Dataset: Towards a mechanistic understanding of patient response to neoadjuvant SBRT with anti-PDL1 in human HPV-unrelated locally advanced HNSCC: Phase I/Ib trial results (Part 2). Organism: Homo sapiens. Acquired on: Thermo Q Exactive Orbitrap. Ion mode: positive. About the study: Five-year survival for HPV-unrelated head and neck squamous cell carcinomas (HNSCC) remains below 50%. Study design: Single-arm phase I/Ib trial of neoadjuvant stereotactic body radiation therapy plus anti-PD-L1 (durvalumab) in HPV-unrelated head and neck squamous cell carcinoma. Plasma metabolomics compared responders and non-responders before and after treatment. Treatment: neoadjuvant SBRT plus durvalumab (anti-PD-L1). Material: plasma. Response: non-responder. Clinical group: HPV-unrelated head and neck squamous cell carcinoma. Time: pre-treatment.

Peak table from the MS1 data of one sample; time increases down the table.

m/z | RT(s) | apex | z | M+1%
796.525 | 225 | 1.1e4 | 1 | 61
542.321 | 225 | 1.1e4 | - | -
94.065 | 225 | 1.1e4 | - | -
326.378 | 225 | 1.1e4 | - | -
756.551 | 225 | 9.3e3 | - | -
768.588 | 225 | 8.9e3 | - | -
106.039 | 225 | 8.9e3 | - | -
547.356 | 225 | 8.6e3 | - | -
824.555 | 225 | 7.4e3 | - | -
766.572 | 225 | 7.2e3 | - | -
807.632 | 225 | 7.2e3 | - | -
835.664 | 225 | 7.0e3 | - | -
833.649 | 225 | 6.5e3 | 1 | 50
753.587 | 225 | 6.2e3 | - | -
767.575 | 225 | 6.1e3 | - | -
360.362 | 225 | 5.9e3 | - | -
792.586 | 225 | 5.7e3 | - | -
790.570 | 225 | 5.5e3 | - | -
741.528 | 225 | 5.5e3 | - | -
723.541 | 225 | 4.5e3 | - | -
751.573 | 225 | 4.2e3 | - | -
568.337 | 225 | 3.4e3 | - | -
795.068 | 225 | 3.2e3 | - | -
795.607 | 225 | 3.2e3 | - | -
783.514 | 225 | 3.1e3 | - | -
778.534 | 225 | 2.7e3 | - | -
518.321 | 226 | 4.3e4 | 1 | 28
768.552 | 226 | 6.5e3 | 1 | 78
343.924 | 227 | 1.2e5 | - | -
95.044 | 227 | 3.2e5 | - | -
315.929 | 227 | 8.6e4 | - | -
192.062 | 227 | 7.4e4 | - | -
313.928 | 227 | 7.3e4 | - | -
227.015 | 227 | 7.1e4 | - | -
326.936 | 227 | 4.9e4 | - | -
164.067 | 228 | 3.5e5 | - | -
94.545 | 228 | 2.3e5 | - | -
117.027 | 228 | 2.3e5 | - | -
204.020 | 228 | 2.0e5 | - | -
317.660 | 228 | 1.2e5 | - | -
125.038 | 228 | 1.1e5 | - | -
336.909 | 228 | 9.2e4 | - | -
330.876 | 228 | 9.0e4 | - | -
340.905 | 228 | 4.7e4 | - | -
104.030 | 228 | 1.3e5 | - | -
104.955 | 228 | 1.2e5 | - | -
123.049 | 228 | 1.0e5 | - | -
219.032 | 228 | 7.2e4 | - | -
115.516 | 228 | 3.2e5 | - | -
208.020 | 228 | 3.1e5 | - | -
407.756 | 228 | 2.7e5 | - | -
808.583 | 228 | 2.3e5 | - | -
161.995 | 228 | 1.7e5 | - | -
224.992 | 228 | 1.6e5 | - | -
701.559 | 228 | 1.2e5 | - | -
288.633 | 228 | 1.2e5 | - | -
331.675 | 228 | 1.1e5 | - | -
733.556 | 228 | 8.8e4 | - | -
121.023 | 228 | 8.3e4 | - | -
227.969 | 228 | 7.3e4 | - | -
104.008 | 229 | 2.2e5 | - | -
184.073 | 229 | 1.7e5 | - | -
81.996 | 229 | 1.2e5 | - | -
225.972 | 229 | 3.5e5 | - | -
97.991 | 229 | 3.3e5 | - | -
203.022 | 229 | 3.2e5 | - | -
297.146 | 229 | 2.9e5 | 2 | 62
182.962 | 229 | 2.7e5 | - | -
221.994 | 229 | 2.7e5 | - | -
154.967 | 229 | 2.2e5 | - | -
175.492 | 229 | 2.1e5 | - | -
116.517 | 229 | 2.0e5 | - | -
341.923 | 229 | 1.9e5 | - | -
94.547 | 229 | 1.9e5 | - | -
125.964 | 229 | 1.8e5 | - | -
150.988 | 229 | 1.8e5 | - | -
179.991 | 229 | 1.8e5 | - | -
810.600 | 229 | 1.7e5 | - | -
103.011 | 229 | 1.6e5 | - | -
288.640 | 229 | 1.6e5 | - | -
813.683 | 229 | 1.6e5 | - | -
204.011 | 229 | 1.5e5 | - | -
785.652 | 229 | 1.4e5 | - | -
186.000 | 229 | 1.3e5 | - | -
105.963 | 229 | 1.3e5 | - | -
399.263 | 229 | 1.3e5 | - | -
141.951 | 229 | 1.2e5 | - | -
811.667 | 229 | 1.2e5 | - | -
298.144 | 229 | 1.2e5 | - | -
92.005 | 229 | 1.1e5 | - | -
240.099 | 229 | 1.1e5 | - | -
152.047 | 229 | 1.1e5 | - | -
124.041 | 229 | 1.0e5 | - | -
125.956 | 229 | 1.0e5 | - | -
328.878 | 229 | 9.8e4 | - | -
433.297 | 229 | 9.7e4 | - | -
137.964 | 229 | 9.0e4 | - | -
89.002 | 229 | 8.7e4 | - | -
119.025 | 229 | 3.5e5 | - | -
132.032 | 229 | 3.4e5 | - | -
133.993 | 229 | 3.2e5 | - | -
166.980 | 229 | 3.2e5 | - | -
525.008 | 229 | 2.9e5 | - | -
149.953 | 229 | 2.8e5 | - | -
782.569 | 229 | 2.5e5 | 1 | 65
287.632 | 229 | 2.5e5 | - | -
134.530 | 229 | 2.5e5 | - | -
131.021 | 229 | 2.4e5 | - | -
354.932 | 229 | 2.3e5 | - | -
131.035 | 229 | 2.2e5 | - | -
167.986 | 229 | 2.1e5 | - | -
180.044 | 229 | 1.9e5 | - | -
311.162 | 229 | 1.8e5 | - | -
419.755 | 229 | 1.6e5 | - | -
122.964 | 229 | 1.5e5 | - | -
483.981 | 229 | 1.4e5 | - | -
96.515 | 229 | 1.4e5 | - | -
108.961 | 229 | 1.4e5 | - | -
482.323 | 229 | 1.4e5 | - | -
311.661 | 229 | 1.4e5 | - | -
103.955 | 229 | 1.4e5 | - | -
219.499 | 229 | 1.3e5 | - | -
731.605 | 229 | 1.3e5 | - | -
142.967 | 229 | 1.3e5 | - | -
95.003 | 229 | 1.2e5 | - | -
130.035 | 229 | 1.2e5 | - | -
527.004 | 229 | 1.1e5 | - | -
193.999 | 230 | 1.3e5 | - | -
123.955 | 230 | 1.1e5 | - | -
704.577 | 230 | 3.3e5 | - | -
142.984 | 230 | 3.2e5 | - | -
115.516 | 230 | 2.8e5 | - | -
343.285 | 230 | 2.2e5 | - | -
100.956 | 230 | 2.2e5 | - | -
203.971 | 230 | 1.9e5 | - | -
151.950 | 230 | 1.9e5 | - | -
302.019 | 230 | 1.8e5 | - | -
121.958 | 230 | 1.8e5 | - | -
86.559 | 230 | 1.7e5 | - | -
73.532 | 230 | 1.5e5 | - | -
521.343 | 230 | 1.4e5 | - | -
418.747 | 230 | 1.4e5 | - | -
189.489 | 230 | 1.4e5 | - | -
342.015 | 230 | 1.2e5 | - | -
153.138 | 230 | 1.2e5 | - | -
811.603 | 230 | 1.2e5 | - | -
131.023 | 230 | 1.2e5 | - | -
108.523 | 230 | 1.1e5 | - | -
183.948 | 230 | 1.1e5 | - | -
239.117 | 230 | 1.1e5 | - | -
806.568 | 230 | 1.0e5 | - | -
349.007 | 230 | 3.4e5 | - | -
112.516 | 230 | 3.1e5 | - | -
113.518 | 230 | 2.9e5 | - | -
344.014 | 230 | 2.8e5 | - | -
69.993 | 230 | 2.7e5 | - | -
99.959 | 230 | 2.6e5 | - | -
193.977 | 230 | 2.5e5 | - | -
145.981 | 230 | 2.4e5 | - | -
118.028 | 230 | 2.2e5 | - | -
732.553 | 230 | 2.0e5 | - | -
95.060 | 230 | 1.9e5 | - | -
401.763 | 230 | 1.7e5 | - | -
186.943 | 230 | 1.7e5 | - | -
173.030 | 230 | 1.6e5 | - | -
380.256 | 230 | 1.5e5 | - | -
369.351 | 230 | 1.5e5 | - | -
137.037 | 230 | 1.4e5 | - | -
119.514 | 230 | 1.3e5 | - | -
408.747 | 230 | 1.3e5 | - | -
146.989 | 230 | 1.1e5 | - | -
153.948 | 230 | 1.1e5 | - | -
118.527 | 230 | 2.2e5 | - | -
484.980 | 230 | 1.9e5 | - | -
159.989 | 230 | 1.8e5 | - | -
413.779 | 230 | 1.0e5 | - | -
81.045 | 231 | 2.8e5 | - | -
489.958 | 231 | 1.2e5 | - | -
202.010 | 231 | 1.1e5 | - | -
367.991 | 231 | 1.1e5 | - | -
70.991 | 231 | 1.3e5 | - | -
133.063 | 231 | 1.2e5 | - | -
92.006 | 231 | 1.2e5 | - | -
187.007 | 231 | 1.1e5 | - | -
159.986 | 232 | 2.0e5 | - | -
94.547 | 232 | 9.9e4 | - | -
344.853 | 232 | 6.7e4 | - | -
92.037 | 232 | 7.6e4 | - | -
194.096 | 232 | 1.9e5 | - | -
329.030 | 232 | 8.4e4 | - | -
140.011 | 232 | 8.2e4 | - | -
305.017 | 232 | 6.2e4 | - | -
112.522 | 233 | 1.6e5 | - | -
70.492 | 234 | 2.8e5 | - | -
92.503 | 234 | 2.3e5 | - | -
96.960 | 234 | 2.2e5 | - | -
129.524 | 234 | 1.3e5 | - | -
244.997 | 234 | 1.1e5 | - | -
84.066 | 234 | 1.0e5 | - | -
228.013 | 234 | 9.4e4 | - | -
